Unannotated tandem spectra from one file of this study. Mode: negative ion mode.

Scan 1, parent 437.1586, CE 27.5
59.0138:5 135.0453:16 149.0610:12 205.1236:34 241.0872:6 275.0685:6 311.1667:23 355.1554:100 356.1592:10 377.1374:17

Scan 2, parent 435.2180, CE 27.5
123.0453:15 135.0455:28 175.0401:37 225.0924:22 226.0996:13 266.0957:12 349.2171:45 391.2280:66 417.2074:100 418.2105:19

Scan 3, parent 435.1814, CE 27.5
149.0611:13 226.1001:11 309.0410:14 351.0877:100 352.0916:11 363.2332:16 391.2278:20 417.2075:33 420.1583:19 435.1791:98

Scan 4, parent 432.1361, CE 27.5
61.9884:100

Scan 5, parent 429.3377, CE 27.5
59.0138:2 69.1921:3 429.3376:100

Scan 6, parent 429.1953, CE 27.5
99.9260:5 100.9337:4 115.9209:100 116.9210:4 116.9288:6 172.9547:5 429.1965:4

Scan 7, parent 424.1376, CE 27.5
61.9883:5 135.0452:3 225.0922:47 226.0965:8 237.0918:11 295.1706:48 296.1731:6 339.1603:100 340.1638:14 424.1381:3

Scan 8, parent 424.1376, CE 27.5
135.0455:9 225.0924:47 226.0983:11 227.1034:7 237.0922:13 242.1271:8 295.1705:49 296.1739:7 339.1603:100 340.1642:11

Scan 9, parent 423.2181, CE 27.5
135.0455:9 225.0923:84 226.0980:13 237.0923:7 239.1079:12 241.1234:5 269.0820:5 309.1860:28 379.2280:15 423.2231:100

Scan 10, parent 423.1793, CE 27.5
59.0139:33 84.9911:19 92.8791:22 214.1367:20 237.9617:21 355.2167:20 423.1786:100

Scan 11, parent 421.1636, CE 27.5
83.0503:62 225.0923:56 226.0989:12 237.0922:16 281.1547:10 293.1552:14 295.1704:46 339.1602:100 340.1638:12 377.2126:13

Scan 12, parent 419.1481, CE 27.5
189.0921:7 201.0920:6 263.1441:9 277.1240:13 278.1306:10 293.1549:100 294.1586:13 307.1339:12 337.1450:59 338.1483:8

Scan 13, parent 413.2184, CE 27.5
59.0139:100

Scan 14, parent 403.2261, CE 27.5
59.0137:100 61.9883:74 88.9881:27 124.0163:29 129.1606:28 167.0348:68 259.1335:71 271.2279:33 319.1545:62 331.1910:42

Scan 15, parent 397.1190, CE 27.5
69.9531:3 149.0607:3 225.0921:46 226.0955:4 237.0919:11 295.1704:46 296.1742:6 339.1601:100 340.1633:14 397.1143:3

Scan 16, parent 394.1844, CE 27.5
61.9883:100 394.1812:2

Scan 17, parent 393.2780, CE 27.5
96.9604:67 276.0666:35 375.1940:100

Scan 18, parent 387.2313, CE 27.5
59.0137:100 89.0243:26 108.0220:35 117.1349:29 167.0350:62 211.9973:28

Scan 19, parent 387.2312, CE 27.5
59.0138:100 129.1208:31 165.0562:39 167.0352:39

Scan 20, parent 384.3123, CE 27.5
53.3234:2 59.0139:100 67.5057:2 70.4756:2 71.5532:3 111.6283:2 135.0449:2 152.7055:2 167.5093:2 203.3749:2

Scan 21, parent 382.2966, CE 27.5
59.0139:100

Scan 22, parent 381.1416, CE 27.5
59.0138:8 61.9882:4 74.9908:30 91.0222:52 93.0016:15 159.0848:100 160.0869:7 161.0641:14 217.0022:5 365.1077:3

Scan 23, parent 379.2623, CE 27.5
59.0137:19 69.8788:47 96.9597:16 119.0503:12 133.0293:17 161.0245:100 162.0285:10 224.9209:11 321.1503:11 339.9548:11

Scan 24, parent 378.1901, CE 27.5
61.9884:100 378.1895:5

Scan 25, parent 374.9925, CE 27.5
59.0139:66 132.9821:2 174.9927:25 217.0032:100 218.0070:4 374.9932:6

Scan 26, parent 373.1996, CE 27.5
59.0139:4 226.0995:2 241.1237:3 291.1970:100 292.2003:12 373.2025:20

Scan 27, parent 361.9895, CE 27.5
59.0139:16 60.0173:2 61.9884:100 201.0257:2 204.0000:4 217.0034:5 218.0067:5 219.0086:2 219.9777:56 220.9971:6

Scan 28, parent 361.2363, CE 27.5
59.0138:20 279.2330:100 280.2365:13 361.2359:16

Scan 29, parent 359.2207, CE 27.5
59.0139:21 277.2174:100 278.2209:12 359.2210:19

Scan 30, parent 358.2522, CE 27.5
57.4380:31 59.0139:60 70.6700:100 72.8159:37 269.8742:35

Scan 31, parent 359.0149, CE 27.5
59.0139:77 157.0359:2 174.9927:20 201.0257:23 202.0277:3 217.0032:100 218.0064:4 359.0142:3

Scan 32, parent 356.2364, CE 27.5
135.0454:97 136.0481:51 226.0987:66 227.1043:77 242.1273:100

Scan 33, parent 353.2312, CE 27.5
96.9603:4 197.0280:5 223.2066:3 225.2225:49 226.2257:4 251.1072:7 271.2280:100 272.2311:11 309.1500:2

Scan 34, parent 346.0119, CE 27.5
59.0138:26 60.0172:3 61.9883:100 201.0257:3 202.0274:11 203.0229:16 204.0000:45 204.0272:3 205.0016:3

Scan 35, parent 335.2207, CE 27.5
59.0139:68 99.0063:11 253.1927:8 253.2176:100 254.2212:7 291.2691:13 315.3933:4 335.2214:75

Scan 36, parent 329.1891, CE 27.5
59.0138:100 78.9591:38 96.9604:24 152.9960:77 162.8394:13 201.0929:31 215.0334:15 277.2187:29 299.0198:17 314.0419:31

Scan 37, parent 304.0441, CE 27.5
61.9884:6 107.0505:11 157.0661:8 175.0766:15 201.0559:22 219.0664:100 220.0697:7 304.0444:5

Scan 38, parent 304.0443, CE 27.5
61.9883:15 79.0554:2 107.0504:14 157.0661:7 159.0451:3 175.0765:26 201.0558:16 219.0663:100 220.0697:7 304.0439:4

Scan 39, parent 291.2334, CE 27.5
59.0137:1 121.0297:2 209.0131:2 209.0453:2 229.0797:1 247.0253:2 273.2241:1 277.1570:1 289.0758:1 291.2332:100

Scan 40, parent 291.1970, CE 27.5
69.5238:3 121.0294:1 291.1969:100

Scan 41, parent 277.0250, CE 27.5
107.0504:12 152.9177:3 157.0662:8 159.0454:2 175.0767:14 194.9286:5 201.0561:23 219.0664:100 220.0699:5 277.0276:5

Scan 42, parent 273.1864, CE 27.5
69.3952:2 70.0967:1 273.1861:100

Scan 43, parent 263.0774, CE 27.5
59.0139:100

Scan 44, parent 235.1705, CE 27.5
59.0139:1 69.7768:1 235.1705:100

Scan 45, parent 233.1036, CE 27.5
74.9908:9 134.9941:10 136.9732:3 149.0097:77 150.0087:3 161.0641:4 217.0723:99 218.0734:6 233.1036:100

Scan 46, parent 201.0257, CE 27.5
59.0139:100 157.0358:7 201.0257:11

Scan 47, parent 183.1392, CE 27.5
124.0167:1 168.0068:2 183.1391:100

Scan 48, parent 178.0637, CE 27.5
107.0504:4 135.0454:71 136.0488:2 163.0402:100 164.0437:3 178.0638:3

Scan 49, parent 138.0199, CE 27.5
108.0219:76 109.0251:3 138.0198:100

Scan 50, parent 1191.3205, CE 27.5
133.0297:7 161.0245:18 254.0585:12 255.0662:11 283.0613:65 363.0875:11 378.1107:6 393.1345:32 615.2083:100 616.2114:13

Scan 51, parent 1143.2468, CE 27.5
151.0038:7 178.9987:4 243.0300:8 255.0300:21 271.0249:45 300.0276:73 301.0349:27 505.0989:100 506.1020:7 593.1507:5

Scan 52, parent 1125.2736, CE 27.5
227.0351:19 229.0507:7 255.0300:33 257.0458:4 268.0378:16 283.0614:20 284.0328:42 285.0405:54 593.1513:100 594.1546:10

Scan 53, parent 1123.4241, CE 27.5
101.0245:5 123.0091:3 137.0246:6 151.0038:17 166.0273:42 181.0508:52 387.1087:11 402.1320:7 417.1555:100 418.1591:8

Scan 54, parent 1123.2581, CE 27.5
137.0246:4 213.0557:8 241.0508:4 252.0428:4 269.0457:6 270.0533:7 298.0483:100 299.0519:5 313.0719:91 314.0753:5

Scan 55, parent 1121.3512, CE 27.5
122.0375:10 171.0817:5 213.0922:100 214.0955:8 417.1556:4 615.2081:5

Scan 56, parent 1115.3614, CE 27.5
131.0350:2 148.0532:100 149.0564:3 161.0246:2 163.0766:81 164.0798:2 703.2246:26 704.2261:2

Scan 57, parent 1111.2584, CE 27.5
151.0038:4 256.0378:4 268.0375:4 269.0454:9 284.0328:51 285.0405:84 286.0440:4 489.1039:100 490.1075:8 577.1568:6

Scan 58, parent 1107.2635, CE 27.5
211.0401:5 239.0351:21 267.0300:41 282.0535:100 283.0568:5 297.0769:92 298.0490:19 298.0806:4 307.0611:4 313.0720:16

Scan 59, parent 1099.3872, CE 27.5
243.0299:18 271.0248:31 299.0199:30 300.0274:28 314.0434:31 315.0510:64 371.2076:22 431.2285:27 623.1618:100 624.1657:17

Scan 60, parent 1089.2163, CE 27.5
224.0478:2 225.0557:2 252.0432:2 253.0508:28 268.0379:10 281.0457:100 282.0491:5 296.0328:30 311.0563:47 312.0594:2

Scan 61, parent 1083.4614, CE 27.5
80.0269:3 96.9602:12 108.0219:50 123.0454:25 123.0817:3 167.0351:100 439.2106:4 441.2248:5 777.2789:4 809.2696:5

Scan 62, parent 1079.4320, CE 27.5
223.0766:27 224.0840:5 225.0928:4 264.0793:5 303.1026:6 304.1105:8 347.2016:24 373.1810:21 391.1918:100 392.1951:7

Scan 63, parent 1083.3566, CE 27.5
151.0038:7 178.9988:4 243.0298:5 255.0300:15 271.0249:31 272.0308:2 300.0277:65 301.0349:26 609.1465:100 610.1497:11

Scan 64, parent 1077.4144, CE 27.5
297.0407:8 309.0409:5 351.0875:48 352.0911:3 420.1582:13 435.1815:100 436.1845:6 1077.4113:3

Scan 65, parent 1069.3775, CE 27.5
227.0351:17 229.0506:7 255.0300:33 256.0355:3 257.0456:4 284.0328:44 285.0405:57 431.2291:4 593.1513:100 594.1545:11

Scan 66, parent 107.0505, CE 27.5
65.0145:1 65.9984:1 95.0507:2 107.0504:100

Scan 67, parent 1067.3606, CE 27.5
101.0246:5 117.0347:8 175.0038:8 293.0458:100 294.0493:13 311.0562:7 413.0880:28 593.1514:87 594.1549:16 595.1566:8

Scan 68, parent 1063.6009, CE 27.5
149.0607:2 225.0922:42 237.0921:10 295.1704:48 296.1738:3 339.1601:100 340.1633:5 701.3096:4

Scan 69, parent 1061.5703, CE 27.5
223.0765:28 224.0834:5 225.0919:3 235.0765:7 237.0922:19 275.1079:4 345.1860:21 363.1964:4 407.1865:100 408.1898:6

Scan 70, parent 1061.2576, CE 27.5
195.0451:3 223.0402:6 239.0351:13 251.0352:4 252.0429:57 254.0586:9 267.0663:100 268.0696:5 282.0535:35 297.0769:51

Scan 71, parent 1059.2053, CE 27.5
209.0607:2 252.0428:2 253.0507:29 281.0456:100 282.0491:5

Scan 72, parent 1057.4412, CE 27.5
225.0922:14 295.1703:9 511.1800:7 577.2281:12 615.2075:7 673.2854:16 717.2749:73 718.2787:8 779.2761:8 1057.4430:100

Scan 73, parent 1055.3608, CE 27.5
151.0038:7 255.0301:18 271.0249:38 284.0328:9 285.0405:20 300.0277:71 301.0352:28 447.0936:18 505.0992:100 506.1021:7

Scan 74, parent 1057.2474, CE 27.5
151.0038:8 255.0299:17 271.0249:29 284.0328:37 285.0405:50 300.0276:49 301.0350:23 463.0884:54 593.1512:100 594.1551:9

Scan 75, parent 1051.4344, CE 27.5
135.0454:37 136.0487:7 148.0532:8 225.0923:5 239.1079:75 289.1447:6 407.1867:34 408.1901:18 409.2019:100 410.2054:7

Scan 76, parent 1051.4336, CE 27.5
135.0454:50 136.0487:8 148.0532:8 239.1079:79 271.1342:8 289.1448:6 407.1865:32 408.1901:18 409.2018:100 410.2056:6

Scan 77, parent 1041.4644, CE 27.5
495.2033:5 561.2499:9 563.2654:9 599.2278:5 629.3124:21 631.3276:14 657.3074:58 658.3117:6 701.2973:100 702.3001:13

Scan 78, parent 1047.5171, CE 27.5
175.0401:13 203.0715:19 225.0922:27 226.0992:7 251.1078:100 279.1030:19 294.1265:26 297.1497:10 309.1498:49 353.1396:95

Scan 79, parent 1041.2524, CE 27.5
151.0039:5 227.0352:6 255.0300:10 256.0375:4 284.0328:69 285.0405:100 286.0442:5 447.0936:46 593.1513:98 594.1548:9

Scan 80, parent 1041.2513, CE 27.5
151.0038:8 178.9989:5 243.0305:6 255.0299:14 271.0249:32 300.0276:64 301.0349:24 609.1464:100 610.1500:8 1041.2565:3

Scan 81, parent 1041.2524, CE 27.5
151.0039:5 227.0352:6 255.0300:10 256.0375:4 284.0328:69 285.0405:100 286.0442:5 447.0936:46 593.1513:98 594.1548:9

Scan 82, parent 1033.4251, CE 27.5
179.0872:3 223.0766:26 224.0838:4 264.0793:5 303.1032:6 304.1106:9 347.2019:19 373.1810:20 391.1920:100 392.1956:7

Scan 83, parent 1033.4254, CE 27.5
195.0819:4 209.0609:4 210.0690:8 211.0765:11 223.0766:45 235.0765:6 347.2018:43 348.2049:3 391.1918:100 392.1952:7

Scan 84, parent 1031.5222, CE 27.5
107.0503:8 135.0453:25 225.0922:6 226.0999:32 241.1235:56 242.1267:2 293.1547:3 355.1551:100 356.1583:7

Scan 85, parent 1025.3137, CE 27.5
151.0039:7 178.9987:3 243.0301:7 255.0301:20 271.0250:38 285.0400:3 300.0278:73 301.0349:26 505.0993:100 506.1031:10

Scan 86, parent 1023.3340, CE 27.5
255.0300:2 256.0376:2 284.0328:62 285.0361:3 297.0405:4 298.0451:3 299.0562:100 300.0596:5 341.0667:3 431.2288:3

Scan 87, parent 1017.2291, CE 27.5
252.0430:34 267.0664:100 268.0697:5 279.0667:6 282.0536:14 295.0614:62 297.0771:18 307.0613:9 325.0722:14 457.1145:65

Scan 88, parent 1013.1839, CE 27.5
151.0038:7 178.9988:3 243.0302:8 255.0300:19 271.0250:42 300.0277:75 301.0347:29 463.0879:4 505.0990:100 506.1020:9

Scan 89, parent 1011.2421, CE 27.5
297.0765:12 325.0722:5 327.0512:9 353.0668:27 383.0775:17 443.0986:9 447.0934:8 473.1091:5 563.1409:100 564.1445:9

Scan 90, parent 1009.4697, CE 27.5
79.9575:7 96.9602:100

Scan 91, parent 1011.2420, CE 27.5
297.0764:11 325.0723:5 327.0508:10 353.0667:26 383.0775:15 443.0992:9 447.0937:8 473.1085:5 563.1407:100 564.1442:10

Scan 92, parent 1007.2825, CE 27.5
96.9602:2 167.0867:3 169.0661:7 211.0766:100 212.0799:5 269.0460:5 284.0692:8 299.0928:8 415.1399:3

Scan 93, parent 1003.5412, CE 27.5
71.0138:7 179.0564:7 277.2174:31 291.1963:11 309.2075:100 397.1348:53 415.1457:13 675.3645:8 689.3398:8 1003.5450:52

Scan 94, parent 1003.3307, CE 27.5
151.0038:7 178.9987:3 243.0298:4 255.0300:15 271.0250:31 272.0302:2 300.0277:62 301.0351:24 609.1464:100 610.1502:10

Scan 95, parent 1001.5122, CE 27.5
135.0454:21 147.0454:6 212.0843:3 213.0922:4 225.0922:10 281.1549:60 282.1582:3 307.1345:4 325.1448:100 326.1481:7

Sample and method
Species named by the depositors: Amorpha fruticosa
Mass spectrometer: Q Exactive
Study: Reference metabolome of Amorpha fruticosa, several tissues, redundant spectra removed
